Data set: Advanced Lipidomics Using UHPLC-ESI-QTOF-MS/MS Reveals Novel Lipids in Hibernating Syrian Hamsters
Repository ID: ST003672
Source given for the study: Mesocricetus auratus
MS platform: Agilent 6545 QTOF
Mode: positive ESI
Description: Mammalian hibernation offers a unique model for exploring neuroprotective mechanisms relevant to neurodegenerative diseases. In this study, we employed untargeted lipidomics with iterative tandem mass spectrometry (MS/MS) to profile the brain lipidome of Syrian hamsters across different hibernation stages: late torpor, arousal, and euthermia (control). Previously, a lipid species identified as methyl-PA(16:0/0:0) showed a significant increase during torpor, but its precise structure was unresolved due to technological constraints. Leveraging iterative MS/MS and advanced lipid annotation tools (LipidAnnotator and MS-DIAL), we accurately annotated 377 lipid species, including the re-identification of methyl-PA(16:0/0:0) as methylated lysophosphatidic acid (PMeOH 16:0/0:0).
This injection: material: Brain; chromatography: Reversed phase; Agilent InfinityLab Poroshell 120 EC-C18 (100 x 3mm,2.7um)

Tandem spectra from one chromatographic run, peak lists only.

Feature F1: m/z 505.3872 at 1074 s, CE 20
57.070  4.7, 59.061  100.0, 145.022  5.1, 220.920  5.7, 229.099  3.4, 313.274  3.4, 345.949  13.3

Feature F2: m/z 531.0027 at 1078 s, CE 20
76.997  52.0, 107.050  16.0, 159.000  20.4, 167.072  16.2, 241.004  100.0, 268.998  30.8, 286.741  13.1, 309.007  14.4, 327.202  16.8, 345.206  14.0

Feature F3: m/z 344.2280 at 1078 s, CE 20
64.979  10.4, 67.043  27.1, 85.026  12.8, 89.060  100.0, 106.968  5.4, 133.085  46.5, 173.998  11.1, 240.235  11.1, 283.279  13.3, 320.141  4.4

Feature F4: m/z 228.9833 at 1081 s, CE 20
64.978  100.0, 83.068  15.8, 112.111  32.1

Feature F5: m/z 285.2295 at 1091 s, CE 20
59.060  100.0, 106.067  7.2, 147.080  9.1, 236.951  3.6

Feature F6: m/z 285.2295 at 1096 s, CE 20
59.061  100.0, 64.977  3.8, 116.936  5.6, 138.099  13.5, 148.954  5.8, 186.911  10.5, 190.887  11.7, 198.144  9.0, 240.230  10.4, 245.130  5.6

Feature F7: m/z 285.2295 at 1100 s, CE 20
59.061  100.0, 60.057  9.8, 108.078  11.5, 110.098  5.5, 186.907  15.1, 194.938  8.0, 227.174  9.6

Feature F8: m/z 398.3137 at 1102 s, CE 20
59.025  4.4, 59.061  100.0, 60.057  3.7, 121.026  17.8, 164.930  8.7, 193.799  2.7, 322.251  27.0, 340.256  20.1

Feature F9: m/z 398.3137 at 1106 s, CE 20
59.060  100.0, 64.979  11.3, 101.058  9.3, 128.961  2.8, 322.253  27.4, 340.259  56.4

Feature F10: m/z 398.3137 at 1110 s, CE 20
59.061  100.0, 76.996  5.8, 212.943  6.5, 292.877  6.5, 292.901  10.2, 295.225  4.2, 322.250  12.4, 340.258  71.2, 341.797  6.5

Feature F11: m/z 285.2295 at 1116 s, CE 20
59.061  100.0, 108.080  3.5, 113.074  10.5, 123.118  3.7, 129.955  3.1, 138.090  6.7, 164.926  10.8

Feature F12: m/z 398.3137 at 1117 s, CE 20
41.038  22.0, 59.061  83.0, 133.085  11.4, 149.026  6.0, 165.024  5.7, 190.940  15.3, 227.170  7.2, 235.021  6.5, 322.247  51.7, 340.259  100.0

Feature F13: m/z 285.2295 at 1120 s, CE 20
44.049  8.0, 59.060  100.0, 123.120  3.5, 199.988  3.9

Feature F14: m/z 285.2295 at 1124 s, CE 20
59.061  100.0, 93.070  11.0, 155.009  14.1, 164.921  4.1

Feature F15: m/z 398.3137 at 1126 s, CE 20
59.061  100.0, 59.074  20.5, 128.954  13.2, 147.122  6.6, 148.945  8.6, 155.146  10.6, 233.929  6.2, 322.246  25.7, 340.263  38.5, 366.801  14.7

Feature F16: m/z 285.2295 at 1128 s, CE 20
59.061  100.0, 120.088  7.7, 163.976  6.2

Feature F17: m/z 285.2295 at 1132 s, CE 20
59.061  100.0

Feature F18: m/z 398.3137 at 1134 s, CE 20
59.062  100.0, 146.924  3.2, 166.923  7.0, 183.035  8.5, 190.940  12.2, 234.919  2.5, 250.900  5.0, 322.248  49.8, 340.259  51.9

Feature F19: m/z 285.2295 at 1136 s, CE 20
42.033  2.1, 59.061  100.0, 161.061  13.0, 170.150  7.5, 172.986  5.2

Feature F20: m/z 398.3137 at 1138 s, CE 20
59.061  100.0, 64.976  6.7, 98.106  8.0, 190.942  2.1, 209.161  8.5, 292.875  8.1, 315.894  7.7, 322.246  14.7, 340.257  36.9, 341.257  5.4
